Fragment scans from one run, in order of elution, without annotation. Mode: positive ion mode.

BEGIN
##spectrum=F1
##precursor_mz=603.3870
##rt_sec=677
m/z;RelativeIntensity
431.2878;100
393.2119;76
559.3295;63
284.1713;61
505.3522;60
544.5551;55
225.0830;53
155.0720;47
337.0894;47
455.3529;45
566.2881;44
568.3545;44
285.2396;42
384.9022;42
359.1781;40
378.2988;40
419.3188;40
516.1306;40
586.3766;40
447.2706;39
123.1195;37
324.2627;37
END

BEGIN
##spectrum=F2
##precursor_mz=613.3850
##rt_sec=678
m/z;RelativeIntensity
553.0022;100
385.1817;86
315.2549;51
404.2492;51
481.3298;43
584.3136;40
177.1143;39
382.2910;38
432.7772;38
333.2717;36
173.1303;35
541.3683;35
567.9855;35
238.1833;34
441.1161;32
533.2011;32
388.7309;31
595.3880;31
381.2169;30
135.0852;29
487.2093;29
547.3449;29
END

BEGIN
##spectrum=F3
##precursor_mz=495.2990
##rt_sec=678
m/z;RelativeIntensity
445.8081;100
435.3402;42
367.1418;33
353.2459;31
208.8947;29
113.0671;25
301.1565;25
401.2957;25
454.3048;22
323.2591;21
478.3356;21
403.3138;18
138.0575;17
228.2305;17
327.9101;17
292.7085;17
320.0829;17
335.1184;17
383.1461;17
415.3687;17
459.3404;17
467.3116;17
END

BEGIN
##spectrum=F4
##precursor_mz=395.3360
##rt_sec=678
m/z;RelativeIntensity
353.3504;100
336.3261;50
353.3659;26
378.3380;24
114.0963;22
215.1518;22
97.1063;21
319.2428;18
158.9955;17
335.3391;16
321.1166;16
323.2002;16
97.1002;15
142.1581;15
252.2016;15
210.1893;14
337.2271;14
153.1331;13
268.1997;12
148.1252;12
354.3611;11
235.2121;10
END

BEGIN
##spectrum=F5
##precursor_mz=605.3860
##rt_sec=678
m/z;RelativeIntensity
605.3839;100
545.3751;30
392.2806;27
460.1281;27
181.0836;22
221.1248;19
481.1443;19
494.9015;19
533.3255;19
528.0237;18
423.2716;17
315.1009;17
109.1038;16
379.0873;16
365.2593;16
377.2193;16
530.7200;15
267.1095;15
332.2616;15
383.2011;14
484.7470;14
532.3873;14
END

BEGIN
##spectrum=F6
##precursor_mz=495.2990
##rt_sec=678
m/z;RelativeIntensity
451.3362;100
123.0828;90
252.2103;87
477.2916;84
183.1086;81
245.1177;81
277.0076;81
379.2242;81
437.2076;81
289.1883;77
296.0379;77
347.7355;77
412.9826;77
455.3238;77
109.1000;74
224.8717;71
243.9911;68
352.2620;68
455.2518;68
209.0776;65
210.1654;65
237.1404;65
END

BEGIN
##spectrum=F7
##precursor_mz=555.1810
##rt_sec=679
m/z;RelativeIntensity
149.0240;100
449.1550;34
301.1445;24
450.1612;12
449.1749;10
150.0286;5
245.0784;4
205.0849;3
171.0095;3
450.1873;2
121.1130;2
133.0885;2
513.3668;2
527.3818;1
223.0681;1
302.1495;1
405.2313;1
495.4534;1
302.1367;1
515.2814;1
385.1912;1
END

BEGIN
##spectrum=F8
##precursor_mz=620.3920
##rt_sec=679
m/z;RelativeIntensity
393.3139;100
161.1087;98
314.2257;76
240.1785;73
112.0892;71
562.3153;71
273.1182;68
320.1208;68
463.2690;68
502.3320;68
603.8014;68
140.0728;66
436.2606;66
241.0701;63
376.2857;63
502.3942;63
349.1717;61
417.0237;61
589.5457;61
167.1360;59
315.2428;59
580.3882;59
END

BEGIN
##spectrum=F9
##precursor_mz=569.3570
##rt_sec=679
m/z;RelativeIntensity
371.2305;100
177.1151;93
89.0703;81
529.3011;77
447.7586;75
191.1421;74
133.0854;70
465.1223;68
235.0650;66
231.0190;61
117.0980;55
149.0219;55
267.2611;54
279.1580;50
371.2198;49
551.3643;47
237.1072;45
372.9757;45
552.2105;43
535.3428;37
431.2586;36
508.3640;35
END

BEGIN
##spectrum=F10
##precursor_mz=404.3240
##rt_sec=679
m/z;RelativeIntensity
347.3127;100
251.2125;72
347.2948;71
121.1034;54
281.1790;52
159.1152;32
104.9947;31
386.3232;30
292.0326;28
358.1438;28
165.1656;26
204.9933;26
135.1143;25
149.1033;25
194.1592;25
277.8922;23
363.3300;23
221.0769;22
317.2312;22
98.1062;21
175.0773;21
245.2183;21
END

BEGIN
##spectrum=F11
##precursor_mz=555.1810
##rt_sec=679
m/z;RelativeIntensity
149.0245;100
449.1565;55
301.1444;17
450.1625;15
150.0282;5
245.0725;5
245.0856;4
113.0605;2
201.2567;2
205.0900;2
515.2565;2
123.0806;1
302.1474;1
133.0893;1
246.0784;1
515.3639;1
END

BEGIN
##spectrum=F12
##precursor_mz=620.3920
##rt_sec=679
m/z;RelativeIntensity
243.1528;100
72.0511;81
181.0869;80
255.1650;77
267.1782;77
87.0644;72
367.1313;72
222.1310;67
253.1395;57
551.3924;54
341.1870;48
433.7847;48
561.3615;43
252.1822;42
400.9332;42
156.9650;41
575.4351;41
444.3649;39
479.3849;39
575.2136;39
585.2830;39
221.0860;38
END

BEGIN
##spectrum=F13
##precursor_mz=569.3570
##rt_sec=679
m/z;RelativeIntensity
177.1107;100
315.2724;63
133.0844;42
533.3656;39
117.0953;38
560.9169;38
465.1314;36
301.1624;35
551.3340;30
551.3639;30
373.1803;28
375.3373;28
507.3137;28
371.2228;25
363.2623;24
429.2446;24
185.0835;23
507.3330;23
287.0513;21
419.3506;21
523.3521;21
189.0890;20
END

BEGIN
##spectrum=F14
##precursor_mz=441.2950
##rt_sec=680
m/z;RelativeIntensity
111.0443;100
129.0572;65
101.0613;33
441.2994;33
111.0522;26
83.0519;25
81.0728;24
109.1044;21
101.0703;19
83.0576;19
101.0569;14
95.0840;14
123.1210;13
83.0462;12
85.1047;12
424.4609;12
402.2549;12
165.1682;11
83.0922;11
112.0423;11
151.1545;9
395.3112;9
END

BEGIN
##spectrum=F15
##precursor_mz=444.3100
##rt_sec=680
m/z;RelativeIntensity
386.2125;100
91.0561;98
391.2036;96
403.3282;94
105.0783;81
166.1275;75
373.2483;71
197.0222;69
387.2916;67
404.3397;62
274.1469;60
261.1500;58
187.0319;56
123.1276;54
165.0545;54
385.1861;54
403.1950;54
165.0869;50
203.1086;50
334.0530;50
370.3327;50
132.9859;48
END

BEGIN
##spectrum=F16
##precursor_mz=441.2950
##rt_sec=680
m/z;RelativeIntensity
111.0446;100
101.0594;17
129.0550;14
109.1014;13
123.1178;12
366.7459;11
83.0915;11
81.0714;10
441.2911;10
83.0474;10
401.3193;10
97.1027;10
401.3061;9
101.0666;9
151.1438;8
139.0803;7
239.2299;6
95.0841;6
185.0822;6
55.0544;5
263.1751;5
382.2814;5
END

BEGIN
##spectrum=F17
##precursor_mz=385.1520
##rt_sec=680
m/z;RelativeIntensity
159.0225;100
345.2633;90
138.0670;80
247.0717;72
265.1833;72
227.1518;54
176.0928;52
206.0501;52
319.1922;48
345.2991;48
95.0831;46
286.2434;46
345.2760;45
160.9954;43
246.1920;43
266.1463;43
161.1291;41
229.1624;41
58.0639;39
165.0519;39
168.9969;39
245.1333;39
END

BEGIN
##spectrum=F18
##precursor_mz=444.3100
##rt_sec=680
m/z;RelativeIntensity
363.2696;100
309.9113;93
361.1699;93
361.2803;66
404.3461;66
346.0787;64
325.0944;50
195.1367;47
276.1190;47
156.9954;45
205.1662;43
205.0733;41
222.1146;41
274.0894;41
351.2305;41
164.0285;38
253.1631;38
349.2042;38
145.0997;36
209.0956;36
212.1133;36
277.0825;36
END

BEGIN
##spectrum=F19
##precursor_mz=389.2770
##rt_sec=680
m/z;RelativeIntensity
123.0829;100
372.2939;87
149.0213;85
349.2472;72
274.1235;51
283.1762;45
329.9596;45
343.2585;45
176.1423;42
221.9037;42
331.2720;42
343.0519;42
349.2696;42
177.1626;38
186.1358;38
227.0642;38
265.8984;38
221.1549;34
END

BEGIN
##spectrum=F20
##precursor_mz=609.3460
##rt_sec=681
m/z;RelativeIntensity
463.3103;100
463.2956;39
219.1425;38
283.2476;32
355.0684;28
98.9409;22
117.0916;22
447.2933;18
387.2357;17
482.3147;17
388.8220;16
326.6632;16
408.1805;15
255.1667;15
331.2647;15
491.8644;14
177.0932;14
568.8964;14
235.0948;14
281.2697;13
503.3592;13
537.4198;13
END

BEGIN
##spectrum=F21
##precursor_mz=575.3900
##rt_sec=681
m/z;RelativeIntensity
515.3338;100
494.7777;83
441.3149;73
194.0834;71
342.9775;69
557.3784;69
384.3403;59
302.0808;58
461.3377;54
534.4566;54
557.4154;53
243.1402;47
379.3031;46
515.3768;46
206.1379;42
406.2576;42
491.2060;42
530.8057;42
218.9177;41
423.1656;41
496.5391;41
536.3584;41
END

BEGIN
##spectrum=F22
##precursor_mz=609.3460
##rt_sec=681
m/z;RelativeIntensity
464.3183;100
463.3023;47
408.8204;34
491.3511;34
565.3770;24
119.0920;23
283.2606;19
447.3068;19
193.0925;18
549.3338;17
59.0516;15
200.9563;15
323.2048;15
491.1941;15
416.8315;14
101.0593;13
123.0430;13
185.1136;12
419.3344;12
478.3274;12
548.3551;12
549.4207;12
END

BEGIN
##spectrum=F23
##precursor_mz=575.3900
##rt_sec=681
m/z;RelativeIntensity
123.0482;100
513.4290;51
235.1388;49
481.3787;46
418.3029;43
532.3497;41
177.1318;40
249.1888;40
303.1963;39
405.2613;38
374.1343;36
207.1095;35
221.1917;35
534.3684;35
517.3900;32
531.3730;32
535.3773;32
358.2140;31
331.2718;30
421.2598;30
466.4041;30
539.2365;29
END

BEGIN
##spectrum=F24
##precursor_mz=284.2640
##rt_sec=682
m/z;RelativeIntensity
172.1725;100
172.1651;32
88.0854;19
60.0477;14
131.0912;14
147.0784;9
81.0705;8
71.0880;7
57.0712;7
119.0859;7
136.8851;6
229.2388;6
195.1441;6
228.2373;6
97.0653;6
228.1245;6
266.1414;6
174.9696;5
101.0610;5
102.0954;5
109.0999;5
109.1077;5
END

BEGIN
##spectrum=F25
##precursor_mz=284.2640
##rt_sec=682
m/z;RelativeIntensity
172.1711;100
173.1739;12
244.2088;9
266.0312;5
104.0921;4
114.9698;4
197.8891;4
71.0880;3
173.1874;3
130.1650;3
102.0902;3
173.8674;3
201.8810;3
139.0802;2
148.0780;2
179.0674;2
228.2410;2
243.2847;2
93.0702;2
240.0644;2
266.2480;2
88.0737;2
END

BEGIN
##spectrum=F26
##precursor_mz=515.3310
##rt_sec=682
m/z;RelativeIntensity
515.3307;100
381.2775;13
97.0636;13
455.3149;10
377.2274;10
387.2260;8
280.1404;8
416.7722;7
375.0561;7
457.3670;7
315.1611;6
407.2406;6
206.9905;6
401.2678;6
478.3810;6
150.9820;6
415.2724;6
261.1824;6
458.3510;6
506.7624;6
246.0729;5
435.2514;5
END

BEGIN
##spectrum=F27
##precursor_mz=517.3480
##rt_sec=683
m/z;RelativeIntensity
263.1389;100
435.3436;93
429.4010;71
417.3055;64
499.2758;64
295.9910;63
481.3456;61
429.3664;56
499.3735;53
362.4291;51
313.2731;44
413.2717;44
440.7488;43
461.9164;43
214.9383;42
260.1496;42
261.1840;42
360.2701;42
151.0690;38
151.1545;38
277.0758;38
392.0735;38
END

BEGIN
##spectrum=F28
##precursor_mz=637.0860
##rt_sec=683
m/z;RelativeIntensity
577.4492;100
301.2468;50
449.2573;48
153.1047;44
363.1160;44
552.3076;44
463.3154;42
579.3276;42
573.4342;41
223.0923;39
510.0251;39
133.1071;30
358.9198;30
505.4874;30
596.2925;30
528.3832;29
547.7935;29
504.3141;27
543.3372;27
597.2393;27
619.4162;27
59.0486;26
END

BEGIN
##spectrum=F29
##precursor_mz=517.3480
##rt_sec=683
m/z;RelativeIntensity
221.1204;100
158.9151;94
295.7809;77
459.3450;77
429.3994;67
370.3496;59
375.2568;59
464.1245;56
429.3646;53
459.2030;52
105.0679;47
400.2170;44
440.3350;44
161.0988;42
193.0861;39
253.1158;39
261.0768;39
330.1479;39
336.1815;39
429.3239;39
455.3949;39
181.0880;36
END

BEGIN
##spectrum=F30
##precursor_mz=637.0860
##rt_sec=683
m/z;RelativeIntensity
463.3099;100
382.1667;75
393.8662;71
273.2018;62
550.3234;60
470.2450;56
553.3315;56
239.1412;54
271.1496;54
374.2349;52
559.4667;50
615.8370;50
395.3223;48
481.1639;48
551.2532;48
601.3397;48
201.1145;46
356.3712;46
475.2741;46
506.3151;46
517.3807;44
596.3266;44
END

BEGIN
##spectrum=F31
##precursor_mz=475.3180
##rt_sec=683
m/z;RelativeIntensity
435.2964;100
139.0833;76
435.2462;60
125.0189;59
415.3269;59
110.1058;57
125.0272;52
373.3449;52
211.1373;49
374.3597;48
435.3109;48
184.1697;47
378.2454;45
348.2938;44
377.2448;44
457.3398;44
433.2496;43
397.3562;41
289.7469;39
131.1335;37
417.3264;37
311.0930;35
END

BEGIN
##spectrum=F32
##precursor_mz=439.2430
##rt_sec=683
m/z;RelativeIntensity
327.1423;100
327.1547;30
281.1378;23
328.1438;18
393.1841;9
211.0585;9
253.0727;8
357.1493;6
181.0911;5
383.1937;5
171.1419;3
397.2526;3
158.9704;3
309.1115;3
151.1495;3
283.1188;3
398.2478;3
271.0898;3
403.3141;3
161.9657;2
166.1248;2
181.0750;2
END

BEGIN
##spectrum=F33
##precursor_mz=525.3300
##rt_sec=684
m/z;RelativeIntensity
443.1724;100
133.0853;87
256.2729;74
469.2685;58
297.2981;56
425.2834;55
327.2135;54
297.2813;49
133.0930;46
329.0573;46
152.1142;44
230.1471;37
479.3166;37
241.2197;36
489.2910;35
181.0922;34
177.1271;30
284.2995;28
167.9824;27
327.1967;27
488.3032;27
508.3520;27
END

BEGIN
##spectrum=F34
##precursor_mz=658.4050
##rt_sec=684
m/z;RelativeIntensity
619.2693;100
598.2664;51
269.2671;47
405.2240;47
578.2268;44
226.1340;43
155.0897;37
641.9485;36
362.8484;33
395.2069;33
459.2972;30
133.0803;29
355.1899;29
371.2367;29
387.2949;29
601.2321;29
223.1259;27
401.2855;27
576.3091;27
653.0500;27
656.3589;27
265.1164;26
END

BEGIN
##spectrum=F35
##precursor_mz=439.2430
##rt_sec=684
m/z;RelativeIntensity
327.1428;100
328.1456;11
281.1411;11
383.2096;5
151.0052;4
281.1277;4
253.0654;4
225.0740;3
295.1679;2
152.0140;2
225.0851;2
193.1284;2
215.0495;2
255.1307;2
372.1798;2
177.1263;1
399.2058;1
146.8168;1
309.1282;1
240.1555;1
380.9943;1
384.2057;1
END

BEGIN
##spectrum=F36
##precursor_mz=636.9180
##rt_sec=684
m/z;RelativeIntensity
636.9097;100
365.2379;38
609.3866;25
603.4376;19
538.3630;18
555.0256;17
577.3061;15
168.0690;14
385.1670;14
245.0784;14
592.4888;14
405.3345;13
113.0916;12
271.1568;12
575.4366;12
619.4529;12
139.0633;12
292.8688;11
415.3309;11
597.3004;11
562.5318;11
127.0770;11
END

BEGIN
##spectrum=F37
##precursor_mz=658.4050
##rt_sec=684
m/z;RelativeIntensity
658.3969;100
128.0753;31
598.4156;30
330.2042;28
490.2528;28
489.3666;23
489.2873;22
436.9506;21
429.3637;18
443.2886;18
634.3896;17
323.1275;16
649.9302;16
169.1616;15
586.4573;15
444.2297;15
385.2498;14
446.2585;14
640.2615;14
149.0057;13
599.4144;13
219.1675;12
END

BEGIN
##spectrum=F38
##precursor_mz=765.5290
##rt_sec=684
m/z;RelativeIntensity
765.5371;100
402.2856;6
631.8394;5
552.4407;5
355.1772;5
565.3107;4
687.2888;4
379.2779;4
708.1714;4
624.4427;3
319.2293;3
462.3116;3
624.2926;3
343.1713;3
393.1324;3
662.2822;3
706.2679;3
724.3467;3
748.5731;3
757.7809;3
269.1470;3
312.2177;3
END

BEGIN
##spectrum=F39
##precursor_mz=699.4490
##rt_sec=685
m/z;RelativeIntensity
673.4402;100
133.0836;78
456.2931;71
177.1095;69
571.3383;68
591.3835;66
385.2267;63
321.2114;59
649.4066;56
608.3441;53
642.2075;51
429.1187;47
229.1227;42
453.1328;42
350.2975;41
640.3599;41
397.1719;39
616.3997;39
270.1165;37
632.2396;37
659.0520;37
163.1377;36
END

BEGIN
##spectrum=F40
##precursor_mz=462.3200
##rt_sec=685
m/z;RelativeIntensity
159.1261;100
404.3246;90
129.0188;88
139.0033;76
405.3308;76
231.0877;75
193.0844;62
417.3552;61
403.3226;59
181.0935;56
157.0196;51
349.2667;51
157.0108;44
68.0523;43
462.3179;42
277.2218;39
310.1758;39
342.1073;39
206.1276;37
418.1852;36
403.3360;32
417.0576;32
END

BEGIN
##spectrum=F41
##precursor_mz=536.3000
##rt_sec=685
m/z;RelativeIntensity
95.0863;100
277.1187;96
243.0384;88
124.0733;75
414.8296;73
497.3513;66
413.8043;57
161.0165;57
413.8187;57
476.3493;56
455.4506;53
437.1753;52
536.2953;48
138.0955;45
325.8611;45
392.8963;44
463.3713;44
495.3148;44
518.2877;43
123.1270;40
291.2488;38
473.0780;38
END

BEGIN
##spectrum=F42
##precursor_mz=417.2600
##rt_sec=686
m/z;RelativeIntensity
129.0201;100
185.0867;31
139.0015;24
111.0059;24
157.0122;17
111.0161;10
139.0112;6
181.0651;6
175.0341;5
130.0221;5
147.0383;4
112.0121;4
170.2040;3
262.1360;3
417.2601;2
303.1963;2
109.0976;2
312.1595;2
71.0888;2
124.9991;2
238.1771;2
387.2197;2
END

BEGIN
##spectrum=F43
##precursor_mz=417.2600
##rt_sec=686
m/z;RelativeIntensity
129.0186;100
185.0800;28
139.0047;17
186.0918;16
111.0048;14
111.0118;13
185.0927;11
130.0274;9
157.0163;6
140.0044;5
139.0142;5
175.0197;4
186.0813;4
132.9896;3
197.0959;3
130.0200;3
223.1461;2
261.1502;2
358.3105;2
163.1503;2
292.1293;2
347.2712;2
END

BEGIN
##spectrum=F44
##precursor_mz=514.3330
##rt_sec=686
m/z;RelativeIntensity
496.2950;100
457.2904;93
414.7663;91
473.2903;80
133.0900;73
329.2181;71
381.1937;69
471.3029;69
331.2085;67
375.1243;64
237.1161;62
277.1797;62
278.1901;62
59.0555;58
97.0662;56
117.0970;56
159.1367;56
435.2505;56
59.0505;53
179.0950;53
259.0809;53
257.2646;51
END

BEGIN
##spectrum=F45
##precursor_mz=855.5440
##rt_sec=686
m/z;RelativeIntensity
439.2675;100
440.2809;12
440.2652;11
440.3048;2
773.9695;1
END

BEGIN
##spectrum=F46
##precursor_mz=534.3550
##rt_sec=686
m/z;RelativeIntensity
250.1437;100
305.2093;29
251.1562;25
517.4307;23
491.3731;16
401.2283;16
376.7198;15
353.2339;15
433.3036;15
347.2988;14
306.9874;13
475.2987;13
471.4170;13
495.2620;12
517.3629;12
147.0428;12
388.3659;12
347.1748;11
137.1019;11
417.3178;11
173.0994;11
219.0328;11
END

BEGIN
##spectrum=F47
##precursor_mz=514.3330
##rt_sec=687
m/z;RelativeIntensity
117.0950;100
507.8062;73
399.2191;61
479.3654;53
381.3022;46
328.2081;43
497.3465;43
332.9050;37
438.7774;35
425.2756;34
179.1470;33
254.2153;32
287.2517;32
59.0537;31
285.2484;31
385.2534;30
115.0763;28
371.2507;28
205.1973;27
225.0763;27
134.1078;26
162.9953;26
END

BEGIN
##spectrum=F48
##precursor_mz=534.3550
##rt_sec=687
m/z;RelativeIntensity
250.1438;100
256.2794;54
279.2013;27
489.3434;22
167.1161;22
250.1573;21
361.2455;20
429.1445;19
123.0384;18
360.3147;18
123.0467;14
375.2480;14
493.1674;14
211.1744;14
415.3564;14
492.3759;14
133.0866;13
362.2834;13
364.2230;13
371.1172;13
397.0892;13
83.0893;12
END

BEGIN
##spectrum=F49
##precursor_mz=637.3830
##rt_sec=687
m/z;RelativeIntensity
637.3752;100
609.3369;20
282.2841;16
392.2875;11
190.0888;11
365.9742;11
436.2958;11
250.1534;10
387.3275;9
439.0229;9
549.4193;9
521.3400;9
416.7370;8
284.2721;8
357.3391;8
313.2711;7
353.9996;7
405.2525;7
419.3594;7
470.1866;7
118.1000;7
123.1179;7
END

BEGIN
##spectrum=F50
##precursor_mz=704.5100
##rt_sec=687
m/z;RelativeIntensity
564.5097;100
563.5000;97
563.5251;72
704.5013;11
374.3095;10
636.4001;9
495.3199;8
168.1506;8
645.4498;8
531.1772;7
605.1886;7
210.1201;6
562.3435;6
603.3937;6
665.3419;6
573.4169;6
577.9565;5
226.1802;5
419.3164;5
645.4838;5
660.4926;5
686.3515;5
END

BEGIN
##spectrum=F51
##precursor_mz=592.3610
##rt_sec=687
m/z;RelativeIntensity
412.3662;100
464.2613;46
411.3525;43
365.1847;35
531.3161;31
411.3793;25
518.3471;25
557.3084;24
109.0693;24
156.1414;24
447.3326;23
475.3083;22
101.0603;20
276.2022;20
239.1222;19
304.2321;19
380.7530;19
547.3428;19
165.0957;19
473.3275;19
575.4213;19
253.0813;17
END

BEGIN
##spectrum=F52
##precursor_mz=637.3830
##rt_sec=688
m/z;RelativeIntensity
637.3832;100
535.8639;24
496.3203;16
577.4716;13
449.2882;12
614.4201;11
620.4179;9
628.3382;9
619.3408;8
153.0175;8
510.1959;7
361.1753;7
424.7562;6
588.8962;6
585.3873;6
593.0070;6
368.7742;5
452.0819;5
251.0717;5
495.2592;5
83.0511;5
375.2079;5
END

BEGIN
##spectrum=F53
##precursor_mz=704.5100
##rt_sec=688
m/z;RelativeIntensity
563.5163;100
563.4927;67
564.5085;62
564.5277;26
559.1148;15
659.4279;15
111.1179;12
135.1210;10
622.9761;9
630.8154;9
228.1926;9
276.1568;9
315.1655;9
478.3180;9
602.0277;8
662.3942;8
573.0070;7
644.4407;7
209.0640;7
233.2315;7
406.1776;7
572.2319;7
END

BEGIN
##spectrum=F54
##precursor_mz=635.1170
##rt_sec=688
m/z;RelativeIntensity
359.0947;100
85.1068;72
393.2950;66
436.2775;60
502.3182;57
279.2550;54
563.4454;54
408.3403;52
491.4668;51
544.6964;51
209.1140;49
531.4410;46
612.3917;46
341.1193;45
367.1129;42
255.2340;40
536.7095;38
594.2206;38
349.3305;37
405.1658;37
492.4760;37
575.3670;37
END

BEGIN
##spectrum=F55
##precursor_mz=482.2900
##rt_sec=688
m/z;RelativeIntensity
441.2842;100
441.3067;67
423.2909;37
157.1454;27
251.1748;26
426.2872;26
71.0898;23
223.0713;23
132.0909;22
340.0622;22
147.0627;21
425.0870;20
274.2779;18
327.8376;18
445.2942;18
319.1774;18
135.0870;17
299.1069;17
381.1541;17
420.3547;17
447.3933;17
134.0883;16
END

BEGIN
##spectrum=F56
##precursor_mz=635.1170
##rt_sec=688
m/z;RelativeIntensity
233.2451;100
599.5272;69
327.7236;64
562.3153;56
309.2769;54
575.4590;51
525.0579;48
573.4478;48
628.6046;48
576.4886;46
191.0875;43
353.2677;43
457.3581;43
490.3528;43
400.2827;41
367.0962;39
487.3392;39
521.3534;39
582.8045;38
586.3292;36
257.0535;34
359.2415;34
END

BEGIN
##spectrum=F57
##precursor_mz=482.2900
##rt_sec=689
m/z;RelativeIntensity
441.2948;100
441.2741;37
133.0946;30
170.1222;28
423.1933;25
262.1215;22
111.1263;21
97.1016;20
281.2446;20
325.8855;20
109.1097;20
351.2599;19
442.2936;19
110.0739;18
423.2854;18
441.3616;18
465.2916;18
441.3963;16
242.8394;15
359.2048;15
384.2129;15
251.0551;14
END

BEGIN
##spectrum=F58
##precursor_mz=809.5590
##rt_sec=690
m/z;RelativeIntensity
809.5623;100
568.4591;2
698.3513;2
641.5060;1
707.7576;1
690.1895;1
305.1741;1
697.5344;1
530.3795;1
519.8093;1
711.5548;1
565.3680;1
728.9880;1
227.2014;1
709.0572;1
792.4622;1
276.0474;1
439.2686;1
510.2256;1
377.0530;1
482.2678;1
679.9250;1
END

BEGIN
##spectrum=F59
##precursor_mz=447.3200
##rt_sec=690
m/z;RelativeIntensity
407.2457;100
407.2595;96
209.1376;69
406.3138;61
411.2646;61
216.0147;49
109.0995;46
119.0887;46
154.0002;40
177.0956;40
421.2412;40
207.0227;38
245.2348;38
332.0160;38
389.2891;36
125.0929;35
233.0424;35
264.1840;35
365.2422;35
293.2019;32
107.9677;29
198.1181;29
END

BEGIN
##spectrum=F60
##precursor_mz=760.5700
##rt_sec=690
m/z;RelativeIntensity
760.5807;100
133.0856;53
743.5820;30
743.5593;19
133.0768;16
338.1385;14
177.1180;13
505.3085;13
329.3160;13
744.5656;13
177.1100;12
699.4807;11
719.8168;11
285.2620;9
483.2827;9
336.1274;9
743.5255;9
669.4732;9
249.1448;8
156.1804;8
334.2356;8
175.0898;7
END

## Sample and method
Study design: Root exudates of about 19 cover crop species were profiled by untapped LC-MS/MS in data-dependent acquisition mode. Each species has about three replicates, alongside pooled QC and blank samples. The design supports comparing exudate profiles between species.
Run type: blank
Data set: CoverCrop RootExudates LCMS/MS DDA
MassIVE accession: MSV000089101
